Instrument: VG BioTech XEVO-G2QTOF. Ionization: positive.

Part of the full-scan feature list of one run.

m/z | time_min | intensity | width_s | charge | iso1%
429.240 | 11.50 | 6.9e2 | 5 | - | -
287.158 | 11.51 | 7.4e2 | 1 | - | -
279.094 | 11.51 | 8.1e2 | 10 | - | -
651.273 | 11.53 | 9.3e2 | 1 | - | -
1253.531 | 11.53 | 7.6e2 | 1 | 1 | 48
607.292 | 11.53 | 3.0e4 | 2 | 1 | 45
639.281 | 11.53 | 8.5e2 | 2 | - | -
645.248 | 11.53 | 7.7e3 | 3 | 1 | 42
629.278 | 11.53 | 1.4e3 | 1 | 1 | 38
655.276 | 11.53 | 1.2e3 | 1 | 1 | 36
1251.532 | 11.54 | 1.7e3 | 1 | 1 | 82
1213.574 | 11.54 | 6.8e2 | 1 | - | -
651.282 | 11.54 | 1.2e3 | 1 | - | -
606.284 | 11.54 | 1.4e3 | 3 | - | -
609.288 | 11.56 | 8.2e2 | 1 | - | -
271.187 | 11.57 | 7.1e2 | 2 | - | -
245.118 | 11.57 | 7.5e2 | 2 | - | -
271.190 | 11.59 | 7.3e2 | 2 | - | -
310.310 | 11.59 | 1.2e3 | 1 | - | -
233.078 | 11.59 | 6.7e2 | 2 | - | -
284.295 | 11.60 | 2.0e3 | 2 | 1 | 21
245.112 | 11.61 | 6.7e2 | 1 | - | -
279.094 | 11.61 | 7.4e2 | 4 | - | -
375.214 | 11.61 | 8.9e2 | 17 | - | -
271.189 | 11.62 | 8.2e2 | 5 | - | -
287.161 | 11.63 | 1.1e3 | 1 | - | -
279.099 | 11.64 | 7.0e2 | 1 | - | -
245.115 | 11.64 | 8.7e2 | 7 | - | -
273.169 | 11.64 | 8.9e2 | 2 | - | -
607.295 | 11.65 | 7.3e2 | 1 | - | -
287.162 | 11.66 | 1.1e3 | 8 | - | -
819.522 | 11.68 | 7.6e2 | 0 | - | -
429.240 | 11.69 | 1.7e4 | 3 | - | -
391.284 | 11.69 | 7.5e3 | 2 | 1 | 33
413.266 | 11.69 | 3.5e3 | 2 | 1 | 25
431.241 | 11.69 | 2.3e3 | 2 | 1 | 22
803.546 | 11.69 | 7.1e2 | 2 | 1 | 48
149.024 | 11.69 | 2.7e3 | 2 | - | -
167.034 | 11.69 | 9.8e2 | 2 | - | -
430.243 | 11.70 | 4.6e3 | 3 | - | -
279.162 | 11.70 | 9.8e2 | 2 | - | -
273.169 | 11.72 | 7.9e2 | 2 | - | -
279.095 | 11.73 | 8.3e2 | 4 | - | -
371.316 | 11.73 | 1.6e3 | 2 | 1 | 24
409.272 | 11.73 | 5.3e3 | 2 | - | -
393.297 | 11.74 | 1.9e3 | 2 | 1 | 33
410.275 | 11.74 | 1.6e3 | 1 | - | -
430.248 | 11.76 | 1.0e3 | 2 | - | -
371.312 | 11.76 | 1.1e3 | 1 | - | -
234.019 | 11.76 | 7.1e2 | 4 | - | -
287.164 | 11.78 | 8.0e2 | 1 | - | -
279.092 | 11.79 | 7.2e2 | 2 | - | -
273.171 | 11.81 | 7.2e2 | 1 | - | -
287.164 | 11.83 | 1.0e3 | 7 | - | -
279.093 | 11.84 | 7.5e2 | 2 | - | -
273.168 | 11.84 | 8.1e2 | 5 | - | -
245.117 | 11.85 | 8.9e2 | 6 | - | -
271.190 | 11.87 | 9.3e2 | 8 | - | -
429.243 | 11.87 | 6.7e2 | 2 | - | -
271.187 | 11.88 | 7.1e2 | 1 | - | -
245.116 | 11.89 | 7.5e2 | 1 | - | -
245.114 | 11.89 | 7.0e2 | 2 | - | -
273.168 | 11.92 | 7.5e2 | 4 | - | -
279.091 | 11.93 | 6.8e2 | 1 | - | -
457.273 | 11.93 | 8.3e2 | 3 | - | -
279.095 | 11.94 | 9.4e2 | 4 | - | -
234.021 | 11.97 | 6.8e2 | 3 | - | -
271.187 | 11.97 | 7.6e2 | 4 | - | -
429.241 | 11.97 | 7.4e2 | 2 | 1 | 29
271.189 | 11.98 | 9.4e2 | 8 | 1 | 23
273.170 | 11.98 | 8.0e2 | 3 | - | -
101.071 | 11.98 | 8.7e2 | 20 | - | -
245.121 | 12.01 | 6.9e2 | 1 | - | -
287.163 | 12.01 | 9.8e2 | 6 | - | -
457.272 | 12.01 | 9.0e2 | 4 | - | -
234.020 | 12.02 | 7.0e2 | 2 | - | -
273.168 | 12.03 | 7.9e2 | 2 | - | -
279.094 | 12.04 | 8.6e2 | 4 | - | -
339.345 | 12.05 | 2.7e3 | 2 | - | -
338.342 | 12.06 | 9.4e3 | 2 | - | -
229.140 | 12.08 | 6.7e2 | 1 | - | -
215.126 | 12.08 | 7.5e2 | 2 | - | -
273.168 | 12.09 | 7.7e2 | 4 | - | -
287.162 | 12.10 | 9.5e2 | 7 | - | -
245.116 | 12.13 | 8.3e2 | 12 | - | -
273.168 | 12.15 | 9.6e2 | 1 | 1 | 16
279.094 | 12.16 | 8.5e2 | 12 | - | -
245.116 | 12.19 | 6.8e2 | 0 | - | -
271.188 | 12.21 | 9.6e2 | 8 | - | -
429.240 | 12.23 | 6.8e2 | 5 | - | -
229.142 | 12.27 | 7.8e2 | 5 | - | -
229.141 | 12.30 | 7.9e2 | 6 | - | -
273.168 | 12.32 | 9.3e2 | 3 | - | -
215.126 | 12.33 | 7.1e2 | 8 | 1 | 12
271.189 | 12.34 | 9.4e2 | 5 | - | -
631.119 | 12.34 | 7.2e2 | 1 | - | -
631.113 | 12.36 | 1.0e3 | 4 | - | -
632.118 | 12.37 | 7.8e2 | 2 | - | -
229.141 | 12.37 | 6.9e2 | 10 | - | -
624.200 | 12.37 | 8.7e2 | 4 | - | -
